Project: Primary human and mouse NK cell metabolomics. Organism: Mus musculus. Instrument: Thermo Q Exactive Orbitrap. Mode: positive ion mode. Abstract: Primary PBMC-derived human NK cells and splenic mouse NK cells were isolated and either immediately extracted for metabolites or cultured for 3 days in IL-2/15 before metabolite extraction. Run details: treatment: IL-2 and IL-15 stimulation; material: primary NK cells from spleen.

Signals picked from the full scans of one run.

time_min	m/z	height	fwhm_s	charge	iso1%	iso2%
0.25	217.155	1.5e3	20	-	-	-
0.29	145.097	1.5e3	10	-	-	-
0.29	225.112	1.5e3	18	-	-	-
0.46	137.116	1.8e3	23	-	-	-
0.46	227.175	1.6e3	23	-	-	-
0.46	267.159	1.5e3	33	-	-	-
0.51	185.092	1.6e3	31	-	-	-
0.51	193.095	1.6e3	18	-	-	-
0.51	177.128	1.5e3	30	-	-	-
0.51	208.097	1.4e3	23	-	-	-
0.51	358.212	1.3e3	18	-	-	-
0.55	166.123	1.6e3	41	-	-	-
0.55	611.184	1.5e3	18	-	-	-
0.59	229.180	1.5e3	25	-	-	-
0.64	164.118	1.5e3	35	-	-	-
0.68	165.128	2.1e3	72	-	-	-
0.68	168.158	1.9e3	35	-	-	-
0.68	251.128	1.6e3	13	-	-	-
0.68	237.185	1.4e3	25	-	-	-
0.68	153.132	1.4e3	28	-	-	-
0.72	290.269	2.1e3	25	-	-	-
0.72	269.138	1.4e3	28	-	-	-
0.76	96.081	1.7e3	38	-	-	-
0.76	234.149	1.5e3	18	-	-	-
0.76	167.118	1.3e3	28	-	-	-
0.80	253.143	2.1e3	46	-	-	-
0.80	127.112	1.9e3	35	-	-	-
0.80	229.107	1.8e3	46	-	-	-
0.84	363.191	1.3e3	41	-	-	-
0.89	169.170	2.7e3	67	-	-	-
0.89	129.103	1.6e3	25	-	-	-
0.97	537.166	2.7e3	30	-	-	-
0.97	211.169	2.7e3	70	-	-	-
0.97	221.074	2.5e3	54	-	-	-
0.97	272.258	2.2e3	35	-	-	-
0.97	251.054	2.2e3	83	-	-	-
0.97	283.154	1.5e3	27	-	-	-
1.01	258.206	2.4e3	29	-	-	-
1.01	331.174	2.2e3	77	-	-	-
1.01	190.090	1.6e3	30	-	-	-
1.06	155.118	1.9e3	43	-	-	-
1.06	128.107	1.9e3	33	-	-	-
1.06	183.113	1.6e3	17	-	-	-
1.06	172.147	1.4e3	17	-	-	-
1.10	133.101	2.2e3	39	-	-	-
1.10	227.164	2.2e3	35	-	-	-
1.10	211.097	2.1e3	20	-	-	-
1.10	131.118	1.9e3	40	-	-	-
1.10	275.175	1.8e3	70	-	-	-
1.10	300.180	1.8e3	47	-	-	-
1.14	159.149	8.8e3	101	-	-	-
1.14	157.170	8.8e3	42	-	-	-
1.14	140.126	5.3e3	87	-	-	-
1.14	200.165	2.4e3	27	-	-	-
1.14	271.154	2.3e3	55	-	-	-
1.14	86.061	2.3e3	37	-	-	-
1.14	257.211	2.1e3	27	-	-	-
1.14	90.056	2.0e3	62	-	-	-
1.14	173.092	1.7e3	17	-	-	-
1.18	212.105	1.1e4	64	-	-	-
1.18	445.165	5.5e3	49	-	-	-
1.18	167.118	2.0e3	29	-	-	-
1.18	156.066	1.7e3	34	-	-	-
1.18	304.212	1.6e3	37	-	-	-
1.22	258.243	2.3e3	55	-	-	-
1.22	237.185	2.3e3	29	-	-	-
1.22	238.144	2.2e3	47	-	-	-
1.22	294.133	2.2e3	55	-	-	-
1.22	123.056	2.0e3	15	-	-	-
1.22	370.233	1.9e3	12	-	-	-
1.22	124.084	1.5e3	15	-	-	-
1.26	168.150	9.5e3	103	-	-	-
1.26	157.134	6.1e3	100	-	-	-
1.26	96.081	2.4e3	42	-	-	-
1.26	156.150	2.2e3	70	-	-	-
1.26	363.191	2.1e3	27	-	-	-
1.26	194.129	2.0e3	42	-	-	-
1.30	252.049	2.7e3	67	-	-	-
1.30	286.274	1.9e3	59	-	-	-
1.30	212.033	1.8e3	29	-	-	-
1.34	150.113	2.1e3	42	-	-	-
1.34	190.144	1.9e3	52	-	-	-
1.38	225.185	2.5e3	30	-	-	-
1.38	89.071	2.4e3	80	-	-	-
1.38	312.159	2.3e3	32	-	-	-
1.38	240.159	2.3e3	22	-	-	-
1.38	248.185	1.8e3	24	-	-	-
1.38	185.092	1.6e3	17	-	-	-
1.38	180.982	1.6e3	24	-	-	-
1.42	212.106	1.2e4	29	-	-	-
1.42	336.201	2.7e3	70	-	-	-
1.42	103.123	2.2e3	52	-	-	-
1.46	241.180	2.7e3	17	-	-	-
1.46	183.149	2.6e3	87	-	-	-
1.46	225.112	2.3e3	34	-	-	-
1.46	248.149	2.3e3	25	-	-	-
1.46	290.269	2.3e3	32	-	-	-
1.46	241.216	2.1e3	29	-	-	-
1.46	208.134	2.1e3	17	-	-	-
1.46	211.144	2.1e3	72	-	-	-
1.46	192.123	2.0e3	22	-	-	-
1.46	388.254	1.8e3	27	-	-	-
1.46	197.165	1.7e3	22	-	-	-
1.50	283.165	2.1e3	42	-	-	-
1.50	140.071	2.0e3	22	-	-	-
1.50	269.138	2.0e3	27	-	-	-
1.50	121.089	1.9e3	39	-	-	-
1.54	150.121	2.4e3	27	-	-	-
1.54	184.097	2.0e3	32	-	-	-
1.54	158.097	2.0e3	22	-	-	-
1.54	207.018	1.9e3	24	-	-	-
1.54	186.185	1.9e3	67	-	-	-
1.54	210.149	1.8e3	20	-	-	-
1.54	243.159	1.8e3	20	-	-	-
1.58	250.988	2.9e3	77	-	-	-
1.58	232.170	1.7e3	15	-	-	-
1.62	271.227	2.2e3	59	-	-	-
1.67	423.183	1.2e4	54	1	17	-
1.67	196.181	2.8e3	90	-	-	-
1.67	185.184	1.9e3	24	-	-	-
1.71	211.200	4.5e3	46	-	-	-
1.71	336.147	3.8e3	54	-	-	-
1.75	212.085	1.3e4	61	-	-	-
1.75	144.138	7.7e3	100	-	-	-
1.79	814.559	1.4e4	11	-	-	-
1.79	876.559	1.1e4	9	-	-	-
1.82	880.591	1.3e4	9	-	-	-
1.82	611.185	1.1e4	7	-	-	-
1.82	764.524	1.0e4	11	-	-	-
1.82	774.544	9.5e3	15	-	-	-
1.86	392.254	1.5e4	8	-	-	-
1.86	182.165	1.4e4	304	-	-	-
1.86	121.102	1.3e4	11	-	-	-
1.86	820.620	8.9e3	13	-	-	-
1.86	142.159	8.8e3	13	-	-	-
1.89	84.585	1.6e4	13	-	-	-
1.89	107.086	1.5e4	8	-	-	-
1.89	147.117	1.4e4	17	-	-	-
1.89	408.369	1.4e4	13	-	-	-
1.89	770.604	1.3e4	15	-	-	-
1.89	128.107	1.3e4	17	-	-	-
1.89	123.117	1.3e4	22	-	-	-
1.89	324.327	1.3e4	15	-	-	-
1.89	75.297	1.3e4	8	-	-	-
1.89	259.190	1.2e4	11	-	-	-
1.89	408.309	1.2e4	8	-	-	-
1.93	268.264	1.5e4	17	-	-	-
1.93	792.590	1.5e4	15	-	-	-
1.93	313.176	1.4e4	32	-	-	-
1.93	740.522	1.4e4	15	-	-	-
1.93	398.374	1.4e4	17	-	-	-
1.93	838.631	1.4e4	24	-	-	-
1.93	796.620	1.3e4	15	-	-	-
1.93	357.384	1.2e4	13	-	-	-
1.93	432.296	1.2e4	8	-	-	-
1.93	249.185	1.1e4	15	-	-	-
1.93	111.081	1.1e4	24	-	-	-
1.93	165.128	7.3e3	20	-	-	-
1.97	369.352	1.4e4	24	-	-	-
1.97	794.568	1.3e4	17	-	-	-
1.97	280.264	1.3e4	15	-	-	-
1.97	327.008	1.1e4	22	-	-	-
1.97	262.144	1.1e4	24	-	-	-
1.97	330.170	1.0e4	29	-	-	-
1.97	331.131	9.9e3	11	-	-	-
1.97	84.064	9.4e3	40	-	-	-
1.97	200.128	8.6e3	38	-	-	-
1.97	95.025	7.5e3	31	-	-	-
1.97	288.181	7.5e3	43	-	-	-
2.00	211.133	1.4e4	33	-	-	-
2.00	342.373	1.3e4	20	-	-	-
2.00	137.096	1.3e4	35	-	-	-
2.00	257.150	1.2e4	15	-	-	-
2.00	215.164	1.1e4	13	-	-	-
2.00	135.081	1.0e4	31	-	-	-
2.00	218.139	1.0e4	16	-	-	-
2.00	151.112	1.0e4	15	-	-	-
2.00	380.228	9.8e3	9	-	-	-
2.00	213.149	9.6e3	40	-	-	-
2.00	101.060	8.5e3	25	-	-	-
2.03	217.122	1.5e4	13	-	-	-
2.03	240.196	1.5e4	22	-	-	-
2.03	273.254	1.4e4	13	-	-	-
2.03	482.325	1.4e4	13	-	-	-
2.03	300.265	1.3e4	9	-	-	-
2.03	172.170	1.3e4	9	-	-	-
2.03	328.321	1.1e4	13	-	-	-
2.03	237.149	1.1e4	9	-	-	-
2.03	197.154	9.6e3	16	-	-	-
2.08	426.357	1.2e4	11	-	-	-
2.08	251.186	1.2e4	11	-	-	-
2.08	165.091	1.1e4	12	-	-	-
2.08	316.321	9.7e3	15	-	-	-
2.08	790.623	9.5e3	18	-	-	-
2.11	186.149	1.4e4	14	-	-	-
2.11	476.306	1.4e4	9	-	-	-
2.11	372.311	1.3e4	9	-	-	-
2.11	204.123	1.1e4	9	-	-	-
2.11	256.191	1.1e4	9	-	-	-
2.11	241.155	1.0e4	21	-	-	-
